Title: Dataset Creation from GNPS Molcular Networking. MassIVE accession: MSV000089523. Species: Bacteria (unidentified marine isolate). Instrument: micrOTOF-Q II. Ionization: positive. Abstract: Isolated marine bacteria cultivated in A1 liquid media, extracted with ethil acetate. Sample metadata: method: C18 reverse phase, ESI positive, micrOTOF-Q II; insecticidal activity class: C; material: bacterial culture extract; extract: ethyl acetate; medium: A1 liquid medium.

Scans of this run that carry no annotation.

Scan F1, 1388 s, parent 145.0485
TOP, > 50 % at m/z 113.0262.
HIGH, 20–50 % at m/z 90.0412, 127.0356.
MID, 5–20 % at m/z 99.0117, 117.0499.

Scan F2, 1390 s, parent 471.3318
TOP, > 50 % at m/z 103.0361, 119.0864, 121.0618, 471.3340.
HIGH, 20–50 % at m/z 105.0723, 161.1256, 267.1853, 277.2103, 419.3120, 469.2888.

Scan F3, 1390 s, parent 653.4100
TOP, > 50 % at m/z 105.0686.
HIGH, 20–50 % at m/z 471.3295.
MID, 5–20 % at m/z 106.0708, 133.0822, 327.2845, 328.2947, 373.2136, 397.2824, 472.3337, 651.3984.

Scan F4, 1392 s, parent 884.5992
TOP, > 50 % at m/z 278.2113, 868.5482, 869.5745.
HIGH, 20–50 % at m/z 323.3673, 369.2402, 372.1591, 388.2670, 399.2322, 420.2693, 852.2416.

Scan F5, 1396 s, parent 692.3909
TOP, > 50 % at m/z 692.3904.
MID, 5–20 % at m/z 529.3358.
LOW, ≤ 5 % at m/z 416.3041, 417.3038, 418.3148, 530.3344, 690.4552, 690.5540, 690.7106, 690.8805.

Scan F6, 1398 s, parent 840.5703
TOP, > 50 % at m/z 840.5623.
HIGH, 20–50 % at m/z 691.3839, 824.5264.
MID, 5–20 % at m/z 133.0868, 277.2149, 303.2291, 415.3102, 587.4180, 707.3679, 823.5349.

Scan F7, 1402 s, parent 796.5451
TOP, > 50 % at m/z 796.5385.
MID, 5–20 % at m/z 277.2097, 779.5051, 780.5119, 781.5195.
LOW, ≤ 5 % at m/z 121.0605, 278.2193, 484.1726, 607.5491, 782.5053.

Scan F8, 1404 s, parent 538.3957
TOP, > 50 % at m/z 105.0646, 106.0691, 157.1207, 457.3610, 487.3383, 520.3165, 536.3855.
HIGH, 20–50 % at m/z 310.0149, 390.2456, 518.4070.

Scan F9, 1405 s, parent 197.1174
TOP, > 50 % at m/z 97.0196, 103.0509, 107.0479.
HIGH, 20–50 % at m/z 91.0512, 95.0815, 99.0340, 100.0446, 108.0696, 115.0508, 168.0822.

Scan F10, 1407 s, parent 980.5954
TOP, > 50 % at m/z 980.5927.
HIGH, 20–50 % at m/z 105.0643.
MID, 5–20 % at m/z 103.0554, 106.0682, 121.0627, 147.0835, 373.2135, 963.5320, 964.5676, 965.5671.

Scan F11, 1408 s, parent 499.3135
TOP, > 50 % at m/z 105.0678.
MID, 5–20 % at m/z 103.0433, 106.0710, 273.2360, 373.2171, 481.3342.
LOW, ≤ 5 % at m/z 107.0518, 121.0663, 269.1448, 341.1827.

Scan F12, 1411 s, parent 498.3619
TOP, > 50 % at m/z 103.0402, 105.0687.
HIGH, 20–50 % at m/z 341.1797, 481.3393.
MID, 5–20 % at m/z 106.0697, 133.0823, 147.0645, 273.2431, 295.1794, 482.3322.

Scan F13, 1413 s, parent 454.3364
TOP, > 50 % at m/z 103.0366.
HIGH, 20–50 % at m/z 437.3115.
MID, 5–20 % at m/z 105.0680, 119.0824, 297.1566, 298.1455, 379.2940, 391.3069, 438.3118, 452.3261.

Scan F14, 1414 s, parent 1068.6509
TOP, > 50 % at m/z 1068.6404.
HIGH, 20–50 % at m/z 105.0677.
MID, 5–20 % at m/z 133.0847.
LOW, ≤ 5 % at m/z 103.0534, 121.0632, 269.1473, 373.2229, 374.2115, 691.3994, 1051.6244.

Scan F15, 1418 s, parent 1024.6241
TOP, > 50 % at m/z 105.0685, 1024.6171.
MID, 5–20 % at m/z 133.0863.
LOW, ≤ 5 % at m/z 106.0727, 117.0868, 121.0620, 131.0779, 373.2137, 1007.6011, 1008.5809.

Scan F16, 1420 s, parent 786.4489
TOP, > 50 % at m/z 415.3054.
HIGH, 20–50 % at m/z 97.0264, 416.3074.
MID, 5–20 % at m/z 99.0403, 109.0225, 263.0737, 341.2163, 397.2924, 398.2979, 589.3785.

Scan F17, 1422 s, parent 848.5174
TOP, > 50 % at m/z 105.0673, 832.4901.
HIGH, 20–50 % at m/z 106.0723, 833.4910, 848.5154.
MID, 5–20 % at m/z 121.0645, 147.0794, 299.2580, 373.2095, 831.4882.

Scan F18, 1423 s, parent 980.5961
TOP, > 50 % at m/z 105.0697, 980.5891.
MID, 5–20 % at m/z 106.0718, 121.0644, 133.0833, 373.2122, 374.2217, 963.5897, 964.5709, 965.5611.

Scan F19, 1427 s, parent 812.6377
TOP, > 50 % at m/z 812.6401.
LOW, ≤ 5 % at m/z 358.1872, 380.3344, 415.3076, 441.3539, 500.2205, 542.3745, 678.3802, 732.7908, 796.5237.

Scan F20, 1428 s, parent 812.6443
TOP, > 50 % at m/z 812.6368.
LOW, ≤ 5 % at m/z 98.0919, 270.0351, 350.1369, 398.3199, 399.1602, 416.3198, 421.4178, 677.3757, 713.3433.

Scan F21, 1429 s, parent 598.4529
TOP, > 50 % at m/z 581.4253, 596.3552, 598.4494.
HIGH, 20–50 % at m/z 105.0745, 157.1111, 279.1746, 291.1927, 321.2415, 331.2478, 581.5594.

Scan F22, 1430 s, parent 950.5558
TOP, > 50 % at m/z 105.0718, 106.0649, 416.0897, 423.2834, 444.1596, 450.0386, 490.3676, 551.3880, 560.2001, 571.2946.

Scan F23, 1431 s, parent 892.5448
TOP, > 50 % at m/z 105.0696.
HIGH, 20–50 % at m/z 106.0723, 877.5281.
MID, 5–20 % at m/z 133.0804, 329.1906, 373.2135, 375.2278, 506.2849, 876.5041, 878.5218.

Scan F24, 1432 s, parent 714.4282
TOP, > 50 % at m/z 401.2888.
HIGH, 20–50 % at m/z 383.2775, 402.2914.
MID, 5–20 % at m/z 384.2791.
LOW, ≤ 5 % at m/z 95.0822, 97.0272, 109.0258, 109.0986, 403.2923, 517.3347.

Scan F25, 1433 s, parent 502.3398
TOP, > 50 % at m/z 373.1822.
HIGH, 20–50 % at m/z 103.0352, 309.1734, 374.1866.
MID, 5–20 % at m/z 105.0650, 107.0739, 277.2166, 289.2151, 321.2433, 485.3047.

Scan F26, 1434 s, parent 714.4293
TOP, > 50 % at m/z 401.2884.
HIGH, 20–50 % at m/z 383.2765, 402.2908.
MID, 5–20 % at m/z 384.2792, 699.4085.
LOW, ≤ 5 % at m/z 97.0254, 109.0279, 109.0977, 403.2941, 517.3373.

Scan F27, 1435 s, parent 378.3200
TOP, > 50 % at m/z 145.1189, 271.2079, 343.2607.
HIGH, 20–50 % at m/z 93.0692, 253.1918, 325.2471, 344.2656.
MID, 5–20 % at m/z 105.0720, 134.1192, 272.1983.

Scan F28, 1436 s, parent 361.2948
TOP, > 50 % at m/z 105.0302.
HIGH, 20–50 % at m/z 271.2079, 341.3211, 359.2272, 359.3224.
MID, 5–20 % at m/z 91.0541, 106.0339, 111.0389, 130.0764, 272.0879.

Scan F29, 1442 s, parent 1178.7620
TOP, > 50 % at m/z 327.2883, 345.2979, 686.4295, 691.3881.
HIGH, 20–50 % at m/z 313.2696, 331.2841, 510.3607, 515.3135, 687.4327.
MID, 5–20 % at m/z 493.3326.

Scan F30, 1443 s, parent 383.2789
TOP, > 50 % at m/z 93.0673, 115.0567, 122.0628, 135.1119, 144.0816, 271.1409, 282.1578, 284.1834, 367.2682.
HIGH, 20–50 % at m/z 281.1340.

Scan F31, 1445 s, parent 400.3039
TOP, > 50 % at m/z 271.1534.
MID, 5–20 % at m/z 91.0493, 121.0670, 272.1589, 383.2754.
LOW, ≤ 5 % at m/z 105.0637, 107.0722, 277.2118, 311.2892, 384.2790.

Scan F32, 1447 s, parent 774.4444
TOP, > 50 % at m/z 691.3819, 774.4415.
HIGH, 20–50 % at m/z 103.0357, 105.0692, 605.5500, 692.3969.
MID, 5–20 % at m/z 529.3281, 653.3402, 741.3914, 758.4003.

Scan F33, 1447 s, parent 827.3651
TOP, > 50 % at m/z 691.3829, 692.3837.
HIGH, 20–50 % at m/z 693.3867.
MID, 5–20 % at m/z 397.2941, 415.2988, 530.3342, 692.6016, 694.3992.
LOW, ≤ 5 % at m/z 416.3391, 811.4452.

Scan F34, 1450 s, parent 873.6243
TOP, > 50 % at m/z 605.5445, 857.5770, 858.5882.
HIGH, 20–50 % at m/z 325.1288, 355.2589, 412.2775, 413.3038, 535.3386, 676.4030, 859.5609.

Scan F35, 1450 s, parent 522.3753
TOP, > 50 % at m/z 288.0861, 520.1861.
HIGH, 20–50 % at m/z 105.0853, 270.0772, 293.0608, 300.2411, 520.4500.
MID, 5–20 % at m/z 271.0772, 416.2741, 485.2776.

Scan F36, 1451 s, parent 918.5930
TOP, > 50 % at m/z 307.1762, 331.2450, 429.2328, 433.0411, 437.2028, 447.4966, 498.2993, 515.3162, 524.4017, 691.3882.

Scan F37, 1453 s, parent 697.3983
TOP, > 50 % at m/z 415.3035.
HIGH, 20–50 % at m/z 105.0659, 397.2920, 398.2928, 416.3067, 569.3282, 695.3989.
MID, 5–20 % at m/z 345.2768, 373.2236, 595.3628.

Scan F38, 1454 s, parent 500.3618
TOP, > 50 % at m/z 100.0848, 103.0502, 160.1366, 293.1991, 307.1885, 365.1266, 447.3281, 466.3946, 481.2675, 498.2454.

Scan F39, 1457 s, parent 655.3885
TOP, > 50 % at m/z 105.0674, 313.2657, 331.2832, 447.2585, 551.3187, 653.3942, 655.3817.
HIGH, 20–50 % at m/z 374.1992, 421.2240, 515.3121.

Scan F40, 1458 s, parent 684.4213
TOP, > 50 % at m/z 327.2900, 345.3012, 415.3021.
HIGH, 20–50 % at m/z 397.2944, 416.3033.
MID, 5–20 % at m/z 109.0994, 328.2911, 346.2976, 517.3364, 575.3354.

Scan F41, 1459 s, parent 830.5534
TOP, > 50 % at m/z 291.2116, 515.3188, 691.3906, 814.5190.
HIGH, 20–50 % at m/z 299.2523, 399.1966, 516.3150, 747.9944, 813.4924, 815.5095.

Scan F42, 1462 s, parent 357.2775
TOP, > 50 % at m/z 357.2750.
HIGH, 20–50 % at m/z 95.0830, 105.0778, 109.0993, 303.2279, 321.2408, 322.2441.
MID, 5–20 % at m/z 100.0749, 304.2360, 355.2590.

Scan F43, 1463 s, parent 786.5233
TOP, > 50 % at m/z 786.5136.
HIGH, 20–50 % at m/z 361.2341, 458.1479, 515.3179, 516.3240, 770.5092.
MID, 5–20 % at m/z 415.3168, 505.2898, 769.4844, 771.5371.

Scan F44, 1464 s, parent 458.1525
TOP, > 50 % at m/z 458.1541.
MID, 5–20 % at m/z 302.0055.
LOW, ≤ 5 % at m/z 105.0642, 339.3195, 397.2720, 406.3236, 421.3477, 439.3358, 440.3387, 456.3305.

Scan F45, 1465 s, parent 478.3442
TOP, > 50 % at m/z 95.0801, 107.0791, 115.0700, 141.1117, 270.0281, 299.2537, 443.3321, 445.2982, 460.3322, 476.3736.

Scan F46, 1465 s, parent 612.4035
TOP, > 50 % at m/z 415.3057.
HIGH, 20–50 % at m/z 397.2968, 416.3131.
MID, 5–20 % at m/z 105.0694, 109.0305, 398.2934, 417.3081, 507.2868, 610.4523, 612.4077.

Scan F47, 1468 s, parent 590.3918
TOP, > 50 % at m/z 105.0796, 291.2283, 307.2245, 341.2201, 365.1724, 379.2629, 383.2206, 458.1442, 547.2878, 588.4189.

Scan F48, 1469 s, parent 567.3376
TOP, > 50 % at m/z 105.0630, 295.2075, 353.2158.
HIGH, 20–50 % at m/z 270.0240, 291.2373, 296.1597, 306.3126, 319.0852, 359.1979, 565.3560.

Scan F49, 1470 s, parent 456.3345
TOP, > 50 % at m/z 339.3202.
HIGH, 20–50 % at m/z 133.0961.
MID, 5–20 % at m/z 121.0987, 321.2308, 337.2973, 383.2246, 397.3916, 439.3082, 454.3511, 456.3349.

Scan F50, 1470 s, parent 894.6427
TOP, > 50 % at m/z 332.2841, 415.2990, 470.3155, 515.3108, 516.3211, 539.2715, 600.2861, 601.3079.
HIGH, 20–50 % at m/z 259.1414, 423.3120.

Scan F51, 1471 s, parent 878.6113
TOP, > 50 % at m/z 515.3090.
HIGH, 20–50 % at m/z 331.2750, 366.7458, 371.2457, 455.3380.
MID, 5–20 % at m/z 389.2822, 412.2180, 444.3118, 667.2006, 747.4283.

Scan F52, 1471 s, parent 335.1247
TOP, > 50 % at m/z 335.1230.
HIGH, 20–50 % at m/z 105.0717, 110.1012, 112.0841, 151.1203, 262.2434, 292.9510, 318.2355, 324.1069, 333.2380.

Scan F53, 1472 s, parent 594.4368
TOP, > 50 % at m/z 291.2179, 311.6920, 341.2070, 391.2501, 396.2107, 398.0341, 407.2915, 455.3179, 493.3113, 592.4991.

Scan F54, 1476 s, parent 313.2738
TOP, > 50 % at m/z 91.0510, 109.0920, 231.1287.
HIGH, 20–50 % at m/z 95.0423, 105.0897, 119.0835, 122.0627, 263.2410, 279.2359, 311.1998.

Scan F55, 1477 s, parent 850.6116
TOP, > 50 % at m/z 515.3212, 834.5753, 850.6219.
HIGH, 20–50 % at m/z 292.2297, 329.0914, 386.1793, 397.2390, 504.3037, 509.3225, 516.3403.

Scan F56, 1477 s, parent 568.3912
TOP, > 50 % at m/z 121.0663, 291.2287, 566.3612.
HIGH, 20–50 % at m/z 281.1706, 295.2496, 320.2395, 341.1658, 397.2695, 495.2312, 568.3916.

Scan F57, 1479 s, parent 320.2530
TOP, > 50 % at m/z 320.2505.
MID, 5–20 % at m/z 104.0611, 109.0988, 111.1145, 125.0864, 207.1005, 301.1867, 318.2222.
LOW, ≤ 5 % at m/z 274.1228, 292.1714.

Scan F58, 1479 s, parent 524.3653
TOP, > 50 % at m/z 291.2257, 522.3681.
HIGH, 20–50 % at m/z 91.0459, 107.0819, 327.2608, 341.1894, 368.1751, 505.3309, 511.3353, 524.3625.

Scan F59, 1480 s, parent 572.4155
TOP, > 50 % at m/z 383.2453, 515.3176.
HIGH, 20–50 % at m/z 107.0835, 109.0966, 117.0878, 384.2553, 439.3413, 447.2581.
MID, 5–20 % at m/z 440.3764, 569.3431.

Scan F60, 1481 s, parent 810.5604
TOP, > 50 % at m/z 353.2498, 515.3210, 743.5138, 794.5236, 797.5510.
HIGH, 20–50 % at m/z 109.0975, 295.1161, 355.2754, 423.2995, 793.5294.

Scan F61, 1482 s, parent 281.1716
TOP, > 50 % at m/z 91.0505, 100.0704, 113.0070, 116.0974, 121.0972, 150.0241, 166.1159, 264.0942, 279.1701.
HIGH, 20–50 % at m/z 114.9627.

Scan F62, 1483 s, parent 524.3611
TOP, > 50 % at m/z 291.2284.
HIGH, 20–50 % at m/z 105.0762, 121.0602, 133.0844, 273.2130, 327.2462.
MID, 5–20 % at m/z 283.1173, 292.2284, 473.2596, 485.3202.

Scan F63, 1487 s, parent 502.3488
TOP, > 50 % at m/z 291.2264.
HIGH, 20–50 % at m/z 97.0588, 105.0648, 121.0611, 273.2108, 327.1844, 335.2549, 353.2236, 415.2701, 500.4002.

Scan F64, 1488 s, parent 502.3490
TOP, > 50 % at m/z 291.2283.
HIGH, 20–50 % at m/z 119.0818, 121.0673, 133.0893.
MID, 5–20 % at m/z 91.0528, 292.2213, 451.2730, 466.3783, 486.3161, 502.3463.

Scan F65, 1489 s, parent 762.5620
TOP, > 50 % at m/z 762.5541.
HIGH, 20–50 % at m/z 745.5164.
MID, 5–20 % at m/z 478.2658, 705.4021, 743.4982, 746.5361, 747.5186, 749.4926, 760.5204.
LOW, ≤ 5 % at m/z 343.1332.

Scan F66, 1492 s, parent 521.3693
TOP, > 50 % at m/z 411.3074, 429.3231.
HIGH, 20–50 % at m/z 95.0771, 270.0683, 288.0808, 291.2280, 330.1385, 344.0720, 412.3144, 519.3514.

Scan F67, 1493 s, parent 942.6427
TOP, > 50 % at m/z 130.0390, 133.0789, 300.1788, 484.3001, 488.9845, 675.3722, 705.3663, 926.5886, 927.6129.
HIGH, 20–50 % at m/z 135.0760.

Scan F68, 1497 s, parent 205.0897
TOP, > 50 % at m/z 149.0321.
HIGH, 20–50 % at m/z 87.0997, 91.0449, 105.0609, 119.0843, 135.0950, 167.0551.

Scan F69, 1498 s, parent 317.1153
TOP, > 50 % at m/z 106.0887, 107.0798, 111.1090, 130.0616, 273.2114, 280.2451, 315.1096.
HIGH, 20–50 % at m/z 118.0583, 237.0158, 281.2161.

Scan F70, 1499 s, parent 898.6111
TOP, > 50 % at m/z 133.0913, 291.2444, 293.2260, 343.1300, 697.6287, 882.5776, 883.5919.
HIGH, 20–50 % at m/z 373.1315, 424.2979, 465.3249.

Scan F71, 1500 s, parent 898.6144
TOP, > 50 % at m/z 121.0623, 291.2162, 335.2592, 515.3221, 882.6014, 883.5859.
HIGH, 20–50 % at m/z 119.0895, 318.2475, 341.3376, 343.1217.

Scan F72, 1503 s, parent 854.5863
TOP, > 50 % at m/z 854.5757.
HIGH, 20–50 % at m/z 291.2288, 838.5816, 839.5660.
MID, 5–20 % at m/z 121.0573, 292.2234, 301.1370, 471.4320, 483.3018, 720.3678.

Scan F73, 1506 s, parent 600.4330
TOP, > 50 % at m/z 600.4307.
HIGH, 20–50 % at m/z 103.0401, 301.1440, 429.2222, 583.4109.
MID, 5–20 % at m/z 279.1502, 287.2639, 411.3464, 430.2278, 584.4230.

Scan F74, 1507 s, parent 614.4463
TOP, > 50 % at m/z 597.4086, 614.4478.
HIGH, 20–50 % at m/z 301.1495, 598.4172.
MID, 5–20 % at m/z 109.1059, 439.2548, 560.3726, 595.4918, 596.4385, 612.5192.

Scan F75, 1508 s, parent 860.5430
TOP, > 50 % at m/z 301.1365, 351.2147, 369.2701, 377.2824, 387.1590, 437.2865, 447.2612, 585.2102, 591.6484, 727.4734.

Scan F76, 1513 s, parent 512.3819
TOP, > 50 % at m/z 103.0398, 341.1788, 495.3586.
HIGH, 20–50 % at m/z 287.2561, 295.1744, 301.1405, 496.3648, 512.3811.
MID, 5–20 % at m/z 117.0868, 449.3315.

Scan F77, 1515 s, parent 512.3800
TOP, > 50 % at m/z 103.0372, 341.1821.
HIGH, 20–50 % at m/z 287.2529, 295.1739, 495.3532.
MID, 5–20 % at m/z 301.1402, 313.2597, 323.1640, 449.3452, 496.3604.

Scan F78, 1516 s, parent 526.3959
TOP, > 50 % at m/z 509.3661.
HIGH, 20–50 % at m/z 130.0371, 341.1870, 510.3632, 524.3243.
MID, 5–20 % at m/z 131.0408, 227.2006, 283.1066, 327.1993, 523.4316.

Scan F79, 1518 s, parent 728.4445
TOP, > 50 % at m/z 415.3047.
HIGH, 20–50 % at m/z 397.2931, 416.3082.
MID, 5–20 % at m/z 109.0275, 109.1000, 398.2945.
LOW, ≤ 5 % at m/z 95.0814, 127.0374, 417.3083, 531.3528.

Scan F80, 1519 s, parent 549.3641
TOP, > 50 % at m/z 397.2935.
HIGH, 20–50 % at m/z 398.2987, 415.3065.
MID, 5–20 % at m/z 109.0272, 291.2302, 403.2244, 416.3064, 529.3799, 530.3752, 547.3710.

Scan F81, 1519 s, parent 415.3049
TOP, > 50 % at m/z 397.2961, 415.3008.
HIGH, 20–50 % at m/z 95.0822, 109.0999, 295.2219, 302.0968, 365.3065, 398.2964.
MID, 5–20 % at m/z 123.1171, 361.3224.

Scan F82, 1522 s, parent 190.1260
TOP, > 50 % at m/z 119.0493.
HIGH, 20–50 % at m/z 91.0517, 106.0309, 107.0786, 108.9032, 124.0697, 130.0659, 134.0707, 152.0624.

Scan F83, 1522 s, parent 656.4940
TOP, > 50 % at m/z 656.4959.
HIGH, 20–50 % at m/z 639.4727.
MID, 5–20 % at m/z 117.0908, 273.1991.
LOW, ≤ 5 % at m/z 115.0718, 331.2517, 387.2652, 389.2837, 640.4742, 654.4219.

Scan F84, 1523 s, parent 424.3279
TOP, > 50 % at m/z 103.0427, 371.2918, 407.3075.
HIGH, 20–50 % at m/z 121.0868, 341.2460, 359.2611, 387.2494.
MID, 5–20 % at m/z 133.0845, 343.2585, 361.2874.

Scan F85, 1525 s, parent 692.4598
TOP, > 50 % at m/z 692.4529.
MID, 5–20 % at m/z 103.0369, 291.2319, 397.2916, 675.4297, 676.4335.
LOW, ≤ 5 % at m/z 117.0492, 335.2718, 513.3373, 690.4231.

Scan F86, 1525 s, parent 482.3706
TOP, > 50 % at m/z 105.0679, 301.1438, 465.3347, 480.3372.
HIGH, 20–50 % at m/z 110.0692, 295.2388, 344.2060, 412.3174, 429.2975, 480.5391.

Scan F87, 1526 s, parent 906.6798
TOP, > 50 % at m/z 125.1616, 344.3162, 367.2230, 371.2562, 463.0515, 464.3213, 481.2524, 496.2280, 697.6521, 891.5598.

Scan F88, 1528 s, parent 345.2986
TOP, > 50 % at m/z 327.2912.
HIGH, 20–50 % at m/z 328.2874.
MID, 5–20 % at m/z 95.0797, 109.1002, 120.0596, 271.2624, 295.2442, 296.2356, 302.1535, 328.3852.

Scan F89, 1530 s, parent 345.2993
TOP, > 50 % at m/z 327.2869.
HIGH, 20–50 % at m/z 95.0820, 328.2920.
MID, 5–20 % at m/z 109.1054, 123.1147, 271.2567, 312.2837, 329.2823.
LOW, ≤ 5 % at m/z 253.2582, 343.2222.

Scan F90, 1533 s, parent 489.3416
TOP, > 50 % at m/z 327.2861, 489.3389.
HIGH, 20–50 % at m/z 328.2927.
MID, 5–20 % at m/z 97.0230, 271.2626, 355.2871, 471.3366.
LOW, ≤ 5 % at m/z 109.0957, 127.0331, 329.2924.

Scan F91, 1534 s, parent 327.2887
TOP, > 50 % at m/z 93.0622, 106.0637, 109.0057, 113.0293, 269.1333, 281.2032, 284.1273, 291.2568, 294.0153, 310.2776.

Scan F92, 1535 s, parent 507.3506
TOP, > 50 % at m/z 327.2862.
MID, 5–20 % at m/z 109.0966, 271.2607, 328.2859, 345.3030, 397.2912.
LOW, ≤ 5 % at m/z 95.0792, 111.1130, 346.2952, 489.3275.

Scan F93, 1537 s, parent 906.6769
TOP, > 50 % at m/z 423.2933, 529.3386.
HIGH, 20–50 % at m/z 291.2281, 309.2809, 387.1246, 425.3017, 483.3375, 508.2752, 773.4570, 891.6128.

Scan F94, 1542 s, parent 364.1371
TOP, > 50 % at m/z 364.1367.
HIGH, 20–50 % at m/z 96.0762.
MID, 5–20 % at m/z 105.0710, 110.0927, 277.2212.
LOW, ≤ 5 % at m/z 158.9581, 253.1712, 271.1967, 279.0261, 349.3499.

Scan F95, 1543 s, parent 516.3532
TOP, > 50 % at m/z 373.1847.
HIGH, 20–50 % at m/z 101.0546, 103.0356, 291.2306, 299.2202, 367.3240, 374.1935, 516.3532.
MID, 5–20 % at m/z 309.1718, 485.3013.

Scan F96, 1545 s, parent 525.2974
TOP, > 50 % at m/z 525.3018.
MID, 5–20 % at m/z 327.2859, 523.3041.
LOW, ≤ 5 % at m/z 111.0391, 321.1958, 328.2926, 345.2994, 415.3127, 500.3983, 522.3149.

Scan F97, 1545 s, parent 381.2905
TOP, > 50 % at m/z 297.1975, 339.2437, 381.2867.
HIGH, 20–50 % at m/z 94.0617.
MID, 5–20 % at m/z 91.0484, 295.2467, 340.2604, 379.3031.
LOW, ≤ 5 % at m/z 95.0583, 136.1118.

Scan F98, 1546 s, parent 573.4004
TOP, > 50 % at m/z 291.2217, 301.1460.
HIGH, 20–50 % at m/z 121.0595, 292.2270, 299.1550, 335.2618, 378.0416, 447.2416, 513.2778, 521.3574.

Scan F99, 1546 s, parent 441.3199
TOP, > 50 % at m/z 324.0809, 439.3248, 441.3174.
HIGH, 20–50 % at m/z 143.1208, 301.1333, 424.3119, 425.3135.
MID, 5–20 % at m/z 291.0511, 295.1661, 361.3007.

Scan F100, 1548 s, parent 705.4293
TOP, > 50 % at m/z 105.0686.
MID, 5–20 % at m/z 106.0713, 251.1506, 329.1806, 423.3081, 424.3036, 477.2716, 543.3541, 592.8555, 703.4479.

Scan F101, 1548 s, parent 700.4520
TOP, > 50 % at m/z 341.3011, 359.3109.
HIGH, 20–50 % at m/z 360.3148.
MID, 5–20 % at m/z 325.1089, 342.3057, 423.3043.
LOW, ≤ 5 % at m/z 105.0616, 109.0985, 361.3233, 700.4594.

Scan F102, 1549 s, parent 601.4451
TOP, > 50 % at m/z 117.0894, 135.0760, 297.1957, 317.2459, 331.2227, 411.3585, 468.3055, 582.4500, 583.4488, 587.3906.

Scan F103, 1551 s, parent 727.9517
TOP, > 50 % at m/z 105.0712, 369.3007.
HIGH, 20–50 % at m/z 327.2886, 345.3028, 387.3113, 537.4859, 538.4739, 725.5004.
MID, 5–20 % at m/z 109.0307, 415.2962.

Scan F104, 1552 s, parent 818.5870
TOP, > 50 % at m/z 423.2975, 818.5792.
HIGH, 20–50 % at m/z 349.2667, 417.3298, 423.8183, 424.3135, 683.4045, 803.5773.
MID, 5–20 % at m/z 399.2292, 459.2947.

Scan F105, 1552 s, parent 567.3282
TOP, > 50 % at m/z 567.3277.
MID, 5–20 % at m/z 301.1460, 564.3936, 565.3969.
LOW, ≤ 5 % at m/z 291.1639, 377.2725, 439.2170, 486.3154, 533.3861, 564.2148.

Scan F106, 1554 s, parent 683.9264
TOP, > 50 % at m/z 105.0682.
MID, 5–20 % at m/z 106.0722, 415.3025, 487.3289.
LOW, ≤ 5 % at m/z 329.1931, 469.3075, 664.4425, 681.4540, 682.3837, 683.9313.

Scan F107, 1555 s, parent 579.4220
TOP, > 50 % at m/z 301.1383.
MID, 5–20 % at m/z 302.1452, 407.2946, 465.3092, 525.3488.
LOW, ≤ 5 % at m/z 105.0628, 130.0520, 298.2307, 311.2110, 577.4125.

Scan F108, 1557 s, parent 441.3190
TOP, > 50 % at m/z 315.1742, 324.0796, 380.3835, 439.3365, 441.3247.
HIGH, 20–50 % at m/z 121.0594, 291.2197, 327.1079, 425.2319, 425.3970.

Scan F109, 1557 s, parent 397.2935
TOP, > 50 % at m/z 103.0495, 105.0669, 121.0569, 272.1518, 342.0238, 357.1499, 361.1604, 361.2997, 380.1127, 395.3507.

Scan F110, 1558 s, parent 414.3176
TOP, > 50 % at m/z 271.1550.
MID, 5–20 % at m/z 103.0543, 121.0638, 272.1580, 291.2343, 397.2936.
LOW, ≤ 5 % at m/z 91.0503, 133.0849, 273.1522, 293.1318.

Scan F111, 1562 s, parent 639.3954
TOP, > 50 % at m/z 105.0681.
MID, 5–20 % at m/z 106.0744, 619.4285, 636.4526.
LOW, ≤ 5 % at m/z 267.2632, 329.1946, 363.2844, 397.2424, 477.2802, 637.4536.

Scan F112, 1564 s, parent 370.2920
TOP, > 50 % at m/z 121.0637.
HIGH, 20–50 % at m/z 91.0505, 103.0513, 133.0803, 368.4218.
MID, 5–20 % at m/z 104.0562, 122.0651, 227.1233, 291.2326, 327.0807.

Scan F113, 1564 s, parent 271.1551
TOP, > 50 % at m/z 91.0446, 94.0563, 141.0755, 255.0790.
HIGH, 20–50 % at m/z 105.0653.

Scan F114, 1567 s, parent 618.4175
TOP, > 50 % at m/z 105.0679.
HIGH, 20–50 % at m/z 361.2492.
MID, 5–20 % at m/z 106.0716, 133.0847, 363.2486, 618.4265.
LOW, ≤ 5 % at m/z 362.2451, 477.2914, 600.4688, 616.5053.

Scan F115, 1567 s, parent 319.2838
TOP, > 50 % at m/z 285.2407.
HIGH, 20–50 % at m/z 317.1212.
MID, 5–20 % at m/z 119.0820, 124.1193, 125.1382, 133.1068, 286.2392, 288.1360, 301.0277, 301.2090.

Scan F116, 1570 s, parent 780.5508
TOP, > 50 % at m/z 780.5460.
MID, 5–20 % at m/z 763.5049, 764.5181.
LOW, ≤ 5 % at m/z 305.2438, 308.7295, 529.3323, 591.5385, 660.4503, 747.4960, 763.7366.

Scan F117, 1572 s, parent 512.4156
TOP, > 50 % at m/z 273.2414, 359.2002, 495.3900, 496.3883.
HIGH, 20–50 % at m/z 121.1066, 331.2193, 379.3303, 475.3260, 510.2165, 510.3135.

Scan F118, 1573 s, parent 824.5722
TOP, > 50 % at m/z 529.3359, 824.5717.
HIGH, 20–50 % at m/z 423.3083, 530.3212.
MID, 5–20 % at m/z 121.0630, 306.2626, 425.3145, 505.2703, 691.3806, 808.5438.
